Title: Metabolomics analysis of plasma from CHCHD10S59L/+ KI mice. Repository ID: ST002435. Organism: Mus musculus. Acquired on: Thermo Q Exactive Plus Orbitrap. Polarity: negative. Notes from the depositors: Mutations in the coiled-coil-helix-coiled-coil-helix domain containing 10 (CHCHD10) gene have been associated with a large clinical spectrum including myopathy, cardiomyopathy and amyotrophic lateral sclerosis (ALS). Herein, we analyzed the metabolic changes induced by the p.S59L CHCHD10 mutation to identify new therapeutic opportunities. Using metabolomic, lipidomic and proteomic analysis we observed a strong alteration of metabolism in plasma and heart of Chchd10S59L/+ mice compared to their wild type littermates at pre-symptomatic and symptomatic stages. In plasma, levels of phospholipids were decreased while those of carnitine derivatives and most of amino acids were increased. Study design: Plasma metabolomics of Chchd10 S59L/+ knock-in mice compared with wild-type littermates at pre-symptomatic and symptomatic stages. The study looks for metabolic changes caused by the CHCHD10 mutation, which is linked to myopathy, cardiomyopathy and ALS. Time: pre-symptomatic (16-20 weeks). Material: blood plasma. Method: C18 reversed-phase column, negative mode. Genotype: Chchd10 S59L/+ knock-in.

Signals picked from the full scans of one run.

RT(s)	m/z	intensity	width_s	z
50	289.074	1.7e5	2	-
50	255.946	1.4e5	3	-
51	128.034	8.2e5	5	-
51	412.032	7.3e5	2	1
51	311.927	6.1e5	2	-
51	215.991	5.3e5	2	-
51	327.901	4.4e5	2	-
51	389.134	3.6e5	2	-
51	470.009	3.4e5	2	-
51	345.021	3.0e5	2	-
51	316.983	2.9e5	2	-
51	240.998	2.9e5	1	-
51	214.048	2.9e5	2	-
51	102.055	2.8e5	3	-
51	72.008	2.7e5	4	-
51	264.893	2.6e5	2	-
51	295.001	2.5e5	2	-
51	414.975	2.3e5	2	-
51	344.984	2.3e5	1	-
51	430.949	2.2e5	1	-
51	280.995	2.2e5	2	-
51	301.056	2.1e5	2	-
51	507.965	2.0e5	1	-
51	308.986	1.8e5	2	-
51	360.983	1.8e5	4	-
51	350.038	1.8e5	2	-
51	205.052	1.6e5	3	-
51	362.962	6.8e5	2	-
51	331.014	6.4e5	2	-
51	300.890	5.7e5	2	-
51	271.068	5.4e5	2	-
51	295.953	4.1e5	1	-
51	350.012	4.0e5	1	-
51	279.027	3.8e5	3	-
51	357.933	3.4e5	2	-
51	173.092	3.1e5	2	-
51	340.980	3.1e5	2	-
51	373.907	2.9e5	2	-
51	360.957	2.8e5	1	-
51	338.038	2.2e5	3	-
51	180.033	2.1e5	2	-
51	74.023	2.0e5	3	-
51	334.039	1.9e5	1	-
51	103.039	1.8e5	3	-
51	365.006	9.8e5	2	1
51	325.006	9.3e5	2	-
51	317.980	9.1e5	2	-
51	160.061	8.4e5	2	-
51	286.061	7.1e5	3	-
51	339.141	6.8e5	2	-
51	148.024	5.2e5	2	-
51	91.002	4.5e5	2	-
51	284.916	4.2e5	2	-
51	125.006	3.2e5	2	-
51	292.970	3.0e5	2	-
51	133.026	3.0e5	3	-
51	387.115	2.9e5	2	-
51	187.108	2.9e5	1	-
51	239.077	2.9e5	3	-
51	265.996	2.8e5	2	-
51	255.072	2.8e5	2	-
51	139.984	2.7e5	2	-
51	300.082	2.6e5	2	-
51	466.947	2.5e5	1	-
51	267.073	2.3e5	1	-
51	353.157	2.3e5	1	-
51	360.995	2.3e5	2	-
51	368.878	2.1e5	2	-
51	482.921	2.0e5	1	-
51	285.096	2.0e5	4	-
51	334.064	1.8e5	2	-
51	122.024	1.7e5	2	-
51	141.018	1.6e5	2	-
51	296.992	1.5e5	2	-
52	243.966	9.4e5	3	-
52	303.024	8.0e5	2	-
52	114.030	7.3e5	2	-
52	354.073	7.1e5	2	-
52	309.032	7.1e5	2	-
52	68.994	6.9e5	3	-
52	242.080	6.1e5	3	-
52	315.094	5.6e5	2	-
52	329.945	5.0e5	1	-
52	307.115	4.3e5	2	-
52	114.018	4.1e5	3	-
52	280.104	3.7e5	2	-
52	104.953	3.6e5	2	-
52	425.878	3.6e5	3	-
52	407.009	3.3e5	1	-
52	444.965	3.2e5	1	-
52	133.024	3.1e5	2	-
52	428.991	2.1e5	2	-
52	61.987	2.1e5	3	-
52	291.944	1.9e5	2	-
52	244.963	1.8e5	2	-
52	227.945	1.0e6	3	-
52	118.926	7.7e5	3	-
52	409.904	6.6e5	2	-
52	193.013	5.6e5	2	-
52	422.983	4.8e5	2	-
52	259.941	4.1e5	3	-
52	424.032	3.4e5	1	-
52	258.057	3.2e5	3	-
52	257.055	2.8e5	2	-
52	213.968	2.7e5	3	-
52	290.075	2.7e5	2	-
52	460.939	2.5e5	2	-
52	393.930	2.5e5	2	-
52	147.029	2.5e5	3	-
52	219.045	2.2e5	2	-
52	120.927	2.0e5	2	-
52	365.875	2.0e5	2	-
52	529.863	1.9e5	2	-
52	230.947	1.9e5	2	-
52	313.950	1.7e5	1	-
52	113.925	1.6e5	3	-
52	580.898	1.6e5	2	-
52	452.120	1.5e5	4	-
52	371.948	9.2e5	2	-
52	396.992	8.2e5	2	-
52	412.966	7.9e5	2	-
52	256.059	6.8e5	3	-
52	380.896	6.2e5	2	-
52	118.930	6.2e5	2	-
52	255.014	5.4e5	2	-
52	282.919	5.2e5	2	-
52	507.881	4.8e5	2	-
52	402.878	3.1e5	2	-
52	267.945	2.9e5	2	-
52	327.919	2.6e5	2	-
52	169.954	2.4e5	2	-
52	379.900	2.4e5	2	-
52	245.916	2.4e5	3	-
52	545.837	2.2e5	2	-
52	245.043	2.0e5	2	-
52	418.852	2.0e5	1	-
52	542.943	1.8e5	2	-
52	231.027	1.8e5	3	-
52	500.855	1.8e5	1	-
52	201.051	1.7e5	2	-
52	467.863	1.7e5	1	-
52	236.888	1.7e5	1	-
52	445.881	1.6e5	1	-
52	251.052	1.5e5	2	-
52	211.970	7.8e5	3	-
52	488.795	6.2e5	2	-
52	472.821	6.1e5	2	-
52	292.073	4.8e5	3	-
52	347.904	4.5e5	2	-
52	523.856	4.2e5	2	-
52	231.062	4.1e5	2	-
52	339.898	3.9e5	2	-
52	191.019	3.5e5	2	-
52	181.965	3.3e5	2	-
52	231.955	2.9e5	1	-
52	308.833	2.9e5	2	-
52	456.847	2.6e5	1	-
52	162.040	2.6e5	3	-
52	221.984	2.5e5	2	-
52	256.877	2.3e5	1	-
52	294.070	2.2e5	3	-
52	349.901	2.2e5	2	-
52	331.930	2.2e5	2	-
52	318.877	1.9e5	2	-
52	141.066	1.9e5	8	-
52	461.855	1.7e5	1	-
52	237.025	1.6e5	2	-
53	274.888	1.0e6	2	-
53	368.836	9.5e5	2	-
53	450.839	9.0e5	2	-
53	176.056	8.2e5	3	-
53	341.895	7.9e5	2	-
53	212.887	6.7e5	2	-
53	434.865	6.6e5	1	-
53	223.046	6.1e5	3	-
53	322.083	5.7e5	2	-
53	412.883	5.5e5	1	-
53	191.985	5.5e5	4	-
53	158.925	5.2e5	2	-
53	410.820	5.1e5	2	-
53	426.795	5.1e5	2	-
53	349.966	4.9e5	2	-
53	466.813	4.9e5	2	-
53	428.857	4.8e5	1	-
53	196.072	4.7e5	2	-
53	98.973	4.5e5	2	-
53	403.896	4.4e5	2	-
53	234.900	4.3e5	2	-
53	353.090	4.3e5	2	-
53	292.924	4.2e5	1	-
53	570.798	3.7e5	1	-
53	439.086	3.1e5	2	-
53	343.893	2.8e5	2	-
53	178.884	2.7e5	1	-
53	318.896	2.6e5	2	-
53	381.812	2.6e5	1	-
53	372.082	2.6e5	1	-
53	334.992	2.5e5	1	-
53	548.816	2.4e5	1	-
53	483.837	2.3e5	1	-
53	324.094	2.3e5	3	-
53	491.908	2.3e5	2	-
53	254.989	2.3e5	2	-
53	309.948	2.2e5	2	-
53	394.847	2.1e5	2	-
53	412.817	2.0e5	1	-
53	197.895	1.9e5	1	-
53	287.901	1.9e5	3	-
53	442.768	1.7e5	1	-
53	486.899	1.7e5	1	-
53	197.940	1.6e5	1	-
53	305.919	7.9e5	3	-
53	348.820	6.9e5	2	-
53	383.101	6.3e5	2	-
53	366.791	6.3e5	2	-
53	306.835	6.0e5	2	-
53	292.859	5.8e5	2	-
53	364.794	5.5e5	2	-
53	261.806	5.2e5	2	-
53	383.967	4.8e5	1	-
53	325.922	4.4e5	2	-
53	350.966	3.7e5	2	-
53	288.817	3.4e5	1	-
53	470.925	2.5e5	2	-
53	301.878	2.3e5	3	-
53	332.846	2.3e5	1	-
53	592.780	2.2e5	1	-
53	333.060	2.2e5	4	-
53	382.105	2.1e5	1	-
53	391.102	2.1e5	2	-
53	269.962	2.0e5	2	-
53	223.927	1.9e5	3	-
53	428.792	1.7e5	1	-
53	368.789	1.6e5	1	-
53	425.081	9.7e5	3	1
53	230.858	7.0e5	2	-
53	244.835	6.1e5	2	-
53	369.011	5.6e5	2	-
53	350.817	5.6e5	2	-
53	286.820	4.7e5	2	-
53	353.037	4.5e5	3	-
53	163.024	4.3e5	2	-
53	246.832	4.1e5	2	-
53	229.942	4.1e5	3	-
53	363.878	4.0e5	3	-
53	304.791	3.9e5	2	-
53	302.794	3.6e5	2	-
53	152.883	3.4e5	1	-
53	321.809	3.1e5	2	-
53	174.886	2.9e5	2	-
53	319.812	2.9e5	2	-
53	390.993	2.5e5	2	-
53	424.750	2.5e5	1	-
53	192.988	2.2e5	2	-
53	463.038	2.2e5	2	-
53	234.906	2.1e5	2	-
53	138.914	2.1e5	2	-
53	303.875	2.0e5	3	-
53	484.753	2.0e5	1	-
53	293.069	1.8e5	2	-
53	306.788	1.7e5	2	-
53	225.828	1.7e5	1	-
53	215.905	1.7e5	3	-
53	364.747	1.6e5	1	-
53	424.899	1.6e5	2	-
53	378.724	1.6e5	1	-
53	232.046	1.6e5	2	-
53	272.843	1.5e5	1	-
53	195.884	1.5e5	4	-
53	205.962	1.0e6	3	-
53	256.895	9.4e5	3	-
53	199.969	6.9e5	3	-
53	136.917	5.7e5	2	-
53	166.860	5.4e5	3	-
53	168.857	4.9e5	3	-
53	331.055	4.7e5	1	-
53	221.863	4.4e5	2	-
53	243.919	4.1e5	3	-
53	207.960	4.0e5	3	-
53	219.867	3.6e5	2	-
53	182.834	3.3e5	2	-
53	150.886	3.0e5	3	-
53	323.027	3.0e5	3	-
53	362.750	2.6e5	2	-
53	285.904	2.5e5	2	-
53	103.002	2.4e5	3	-
53	190.861	2.3e5	3	-
53	226.816	2.2e5	2	-
53	197.882	2.1e5	4	-
53	186.828	1.9e5	2	-
53	300.749	1.9e5	2	-
53	203.103	1.6e5	3	-
54	258.892	5.9e5	3	-
54	184.831	3.5e5	2	-
54	103.919	1.6e5	1	-
54	171.006	9.9e5	9	-
54	242.791	1.8e5	2	-
54	269.055	1.7e5	2	-
54	375.019	1.6e5	2	-
54	112.895	8.3e5	4	-
54	197.022	7.2e5	10	-
54	328.993	2.3e5	2	-
54	395.899	2.1e5	3	-
54	178.951	1.6e5	2	-
54	271.034	9.4e5	3	-
54	261.026	4.7e5	2	-
54	277.000	4.0e5	2	-
54	154.898	3.8e5	4	-
54	166.834	3.1e5	3	-
54	307.011	2.5e5	2	-
54	162.977	2.2e5	3	-
54	146.866	2.0e5	3	-
54	319.971	1.7e5	4	-
54	298.982	1.6e5	2	-
54	381.922	1.5e5	3	-
55	255.060	1.0e6	4	-
55	262.987	2.8e5	1	-
55	156.895	2.4e5	5	-
55	156.865	2.4e5	3	-
55	179.841	6.2e5	4	-
55	291.956	3.1e5	2	-
55	291.037	2.1e5	4	-
55	379.925	2.0e5	4	-
55	263.024	1.8e5	2	-
55	161.849	7.9e5	8	-
55	278.055	3.3e5	3	-
55	208.072	2.6e5	2	-
55	319.081	1.8e5	2	-
56	159.859	5.5e5	7	-
56	203.844	2.9e5	4	-
56	153.868	1.0e6	1	-
56	295.007	7.6e5	3	-
56	290.998	5.2e5	2	-
56	328.954	3.4e5	2	-
56	529.037	2.7e5	1	-
56	370.938	2.6e5	1	-
56	211.831	2.0e5	4	-
56	297.005	2.0e5	3	-
56	134.046	1.7e5	1	-
56	368.940	1.5e5	2	-
56	385.137	8.3e5	4	1
56	273.026	7.3e5	2	-
56	326.956	7.1e5	2	-
56	507.055	6.4e5	1	-
56	143.082	4.3e5	2	-
56	275.024	3.6e5	1	-
56	165.843	2.8e5	7	-
56	306.964	2.7e5	2	-
56	129.066	2.7e5	2	-
56	701.193	1.8e5	2	-
56	285.990	1.0e6	5	-
56	475.107	7.3e5	1	-
56	197.056	6.8e5	2	-
56	341.930	5.8e5	2	-
56	471.135	4.6e5	2	-
56	158.846	4.5e5	5	-
56	487.109	4.1e5	2	-
56	513.063	3.9e5	1	-
56	379.904	3.7e5	2	-
56	342.941	3.0e5	2	-
56	344.937	3.0e5	3	-
56	557.184	2.5e5	1	-
56	251.043	2.3e5	2	-
56	169.061	2.3e5	2	-
56	502.065	2.1e5	2	-
56	386.061	2.1e5	2	-
56	399.889	1.5e5	2	-
56	236.077	1.5e5	2	-
57	470.960	6.6e5	1	-
57	357.009	6.4e5	2	-
57	551.102	6.3e5	1	-
57	388.957	5.7e5	2	-
57	589.058	4.5e5	1	-
57	605.032	3.6e5	1	-
57	439.087	3.0e5	1	-
57	573.084	2.4e5	1	-
57	401.933	1.9e5	2	-
57	308.961	1.7e5	2	-
57	293.993	1.6e5	5	-
57	372.983	1.0e6	2	-
57	383.967	9.7e5	2	-
57	240.099	7.7e5	4	-
57	149.008	7.0e5	2	-
57	172.899	6.7e5	2	-
57	158.925	6.6e5	1	-
57	353.037	5.7e5	2	-
57	198.917	5.1e5	1	-
57	331.055	5.0e5	2	-
57	369.011	4.8e5	2	-
57	335.982	4.2e5	2	-
57	321.809	3.8e5	1	-
57	284.089	3.7e5	4	-
57	486.934	2.7e5	1	-
57	147.029	2.6e5	3	-
57	437.910	2.5e5	2	-
57	245.078	2.2e5	4	-
57	381.812	2.2e5	1	-
57	457.099	1.5e5	2	-
57	204.064	1.5e5	3	-
57	314.906	1.0e6	1	-
